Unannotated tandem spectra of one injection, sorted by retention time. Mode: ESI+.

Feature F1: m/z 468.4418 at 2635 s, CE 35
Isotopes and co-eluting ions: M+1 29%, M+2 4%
311.330 22; 328.224 8; 368.393 100; 412.315 3

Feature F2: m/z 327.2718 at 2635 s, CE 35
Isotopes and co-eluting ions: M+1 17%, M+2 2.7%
111.070 2; 129.081 4; 143.159 4; 155.062 3
213.076 6; 227.224 7; 249.175 10; 281.117 4
291.273 4; 309.164 100

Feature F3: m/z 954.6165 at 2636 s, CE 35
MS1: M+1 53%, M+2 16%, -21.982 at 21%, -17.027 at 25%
295.238 9; 395.432 9; 397.051 24; 595.386 49
596.001 16; 613.523 100; 623.528 9; 634.144 9
659.254 13; 683.429 32; 711.661 8; 738.635 10
757.328 9; 769.220 22; 854.362 8; 869.740 10
895.666 26; 918.665 17; 922.094 14; 935.702 51
936.742 20; 937.708 9

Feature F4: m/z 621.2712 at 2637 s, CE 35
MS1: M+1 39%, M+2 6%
487.302 2; 529.209 2; 533.364 7; 534.400 3
561.287 100; 562.321 40; 589.223 10; 590.316 3
593.346 28; 594.305 10

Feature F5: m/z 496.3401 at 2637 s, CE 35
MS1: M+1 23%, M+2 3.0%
184.092 32; 333.284 4; 478.345 100

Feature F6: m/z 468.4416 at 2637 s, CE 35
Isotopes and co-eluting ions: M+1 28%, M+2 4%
311.298 21; 328.268 10; 368.414 100; 412.306 5

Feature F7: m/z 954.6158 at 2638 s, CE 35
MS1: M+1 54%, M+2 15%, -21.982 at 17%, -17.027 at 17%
337.026 3; 361.378 5; 457.382 4; 463.088 5
465.506 8; 475.291 5; 477.033 3; 537.094 3
538.578 4; 595.521 26; 613.517 100; 669.567 6
699.299 13; 728.137 3; 837.564 4; 851.741 7
857.332 4; 872.473 18; 873.410 5; 918.094 13
935.201 8; 936.103 47

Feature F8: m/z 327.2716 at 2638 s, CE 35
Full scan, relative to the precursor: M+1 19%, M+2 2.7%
129.081 3; 143.119 4; 155.189 2; 213.236 6
227.208 4; 249.226 7; 281.082 4; 291.331 4
309.259 100

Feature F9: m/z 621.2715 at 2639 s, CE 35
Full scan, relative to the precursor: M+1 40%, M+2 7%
487.359 2; 529.185 2; 533.336 7; 534.350 3
561.328 100; 562.284 38; 589.206 9; 590.357 3
593.278 28; 594.339 11

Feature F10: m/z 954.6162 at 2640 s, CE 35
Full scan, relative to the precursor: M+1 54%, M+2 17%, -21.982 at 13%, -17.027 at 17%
283.127 8; 435.430 8; 475.197 7; 487.573 14
492.859 7; 579.270 7; 587.202 9; 589.299 7
595.704 15; 609.362 7; 613.591 100; 659.396 26
671.592 8; 705.630 10; 707.096 11; 754.719 21
757.337 14; 792.798 12; 804.399 13; 837.603 13
935.845 46; 936.878 29

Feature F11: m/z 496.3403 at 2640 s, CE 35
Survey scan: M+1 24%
184.100 32; 332.379 2; 333.186 6; 478.310 100

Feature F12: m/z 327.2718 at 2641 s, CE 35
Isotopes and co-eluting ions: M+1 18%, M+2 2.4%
129.159 4; 143.129 4; 155.156 2; 199.167 2
213.234 6; 227.132 6; 249.237 12; 281.093 4
291.237 4; 309.184 100

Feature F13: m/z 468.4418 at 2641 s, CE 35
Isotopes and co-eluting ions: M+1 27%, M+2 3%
311.318 25; 328.402 9; 368.364 100; 412.173 6
450.240 4

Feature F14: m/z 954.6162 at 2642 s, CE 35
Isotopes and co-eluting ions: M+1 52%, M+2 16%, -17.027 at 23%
335.251 5; 337.365 3; 595.517 14; 613.398 100
756.891 2; 757.537 4

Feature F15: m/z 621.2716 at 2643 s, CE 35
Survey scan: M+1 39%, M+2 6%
529.253 2; 533.316 6; 561.292 100; 562.268 9
589.277 10; 593.303 28; 594.361 2

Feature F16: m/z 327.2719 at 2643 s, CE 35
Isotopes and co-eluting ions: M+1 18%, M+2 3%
111.082 3; 129.076 4; 155.159 3; 213.219 7
227.142 5; 249.234 8; 281.185 4; 291.173 4
309.252 100

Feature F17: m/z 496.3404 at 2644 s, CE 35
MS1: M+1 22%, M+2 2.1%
184.079 30; 333.061 14; 478.338 100; 479.114 4

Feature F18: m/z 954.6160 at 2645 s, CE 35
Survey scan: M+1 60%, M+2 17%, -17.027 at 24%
335.206 6; 521.551 3; 539.386 2; 595.537 14
613.369 100; 739.474 2; 757.467 6

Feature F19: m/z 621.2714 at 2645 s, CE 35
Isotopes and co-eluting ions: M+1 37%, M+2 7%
487.208 2; 529.236 2; 533.312 6; 561.267 100
562.315 9; 589.332 10; 593.316 27; 594.308 3

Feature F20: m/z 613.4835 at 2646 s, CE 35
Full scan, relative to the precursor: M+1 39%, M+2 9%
241.261 4; 259.263 4; 315.324 4; 333.267 4
335.284 9; 337.330 7; 397.426 4; 451.281 5
471.350 4; 475.438 4; 489.377 6; 503.388 22
515.494 5; 517.450 6; 521.504 30; 529.325 7
539.511 21; 543.331 6; 557.397 11; 567.384 4
577.472 7; 595.418 100

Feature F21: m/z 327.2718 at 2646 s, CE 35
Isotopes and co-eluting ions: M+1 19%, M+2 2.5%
129.103 3; 143.051 4; 155.042 4; 199.243 2
213.026 6; 227.203 5; 281.122 2; 291.262 4
309.184 100

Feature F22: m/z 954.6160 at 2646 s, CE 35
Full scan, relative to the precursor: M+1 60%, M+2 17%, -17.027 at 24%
326.905 11; 335.393 42; 361.444 11; 479.352 13
497.533 10; 521.701 13; 522.468 13; 565.184 20
595.458 78; 596.612 20; 612.944 34; 613.601 90
614.483 100; 639.466 9; 684.245 12; 697.665 10
699.668 12; 758.401 12; 769.497 12; 793.236 9
861.771 14; 936.426 18

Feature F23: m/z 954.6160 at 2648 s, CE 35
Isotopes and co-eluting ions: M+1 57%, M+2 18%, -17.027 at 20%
335.254 5; 503.406 3; 539.508 2; 595.424 13
613.412 100; 757.246 7

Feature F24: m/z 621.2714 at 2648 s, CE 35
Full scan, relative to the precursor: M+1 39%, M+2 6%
529.168 2; 533.314 6; 561.300 100; 562.268 8
589.272 11; 593.281 28; 594.300 3

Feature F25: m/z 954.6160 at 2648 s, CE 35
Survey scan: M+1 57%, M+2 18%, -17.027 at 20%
283.213 9; 379.410 7; 419.296 8; 435.084 6
499.548 9; 521.797 7; 544.403 12; 569.565 6
595.344 34; 613.661 100; 614.600 28; 645.290 6
681.772 6; 698.316 10; 699.627 11; 707.105 9
775.258 11; 783.535 7; 852.203 16; 909.384 12
910.465 6; 936.756 70

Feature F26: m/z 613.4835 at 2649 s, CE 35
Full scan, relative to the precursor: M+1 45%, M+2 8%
241.238 4; 259.253 5; 297.347 4; 317.310 4
333.290 6; 335.348 10; 337.359 7; 351.304 4
457.483 4; 489.463 8; 501.531 4; 503.335 19
515.408 5; 517.355 7; 521.417 40; 529.526 6
531.253 4; 539.433 24; 543.376 10; 557.451 10
577.607 8; 595.468 100

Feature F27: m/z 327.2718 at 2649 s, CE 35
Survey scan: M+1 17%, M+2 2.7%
109.145 2; 129.095 4; 143.103 4; 155.154 3
169.119 4; 199.138 3; 213.120 6; 227.117 5
249.255 9; 291.194 4; 309.179 100

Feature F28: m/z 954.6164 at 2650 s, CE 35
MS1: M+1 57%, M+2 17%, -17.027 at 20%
335.155 4; 337.278 2; 521.475 3; 595.400 14
613.427 100; 757.376 7

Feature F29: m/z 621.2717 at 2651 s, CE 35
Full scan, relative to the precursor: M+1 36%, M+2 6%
529.299 2; 533.313 6; 561.331 100; 562.338 7
589.260 10; 593.327 27; 594.438 3

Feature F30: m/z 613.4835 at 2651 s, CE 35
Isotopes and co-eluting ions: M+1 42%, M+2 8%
327.229 4; 333.375 4; 335.221 8; 337.276 9
341.343 3; 355.407 3; 383.467 4; 475.316 5
487.465 6; 489.362 10; 491.356 5; 501.470 4
503.435 17; 515.411 4; 517.507 7; 521.532 43
529.392 7; 539.367 21; 543.492 6; 557.432 7
577.518 10; 595.398 100

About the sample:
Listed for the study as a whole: Physcomitrium patens, blank sample
MS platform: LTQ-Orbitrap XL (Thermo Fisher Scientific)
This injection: tissue: gametophore; strain: Gransden; treatment: control; organism: Physcomitrium patens
Title: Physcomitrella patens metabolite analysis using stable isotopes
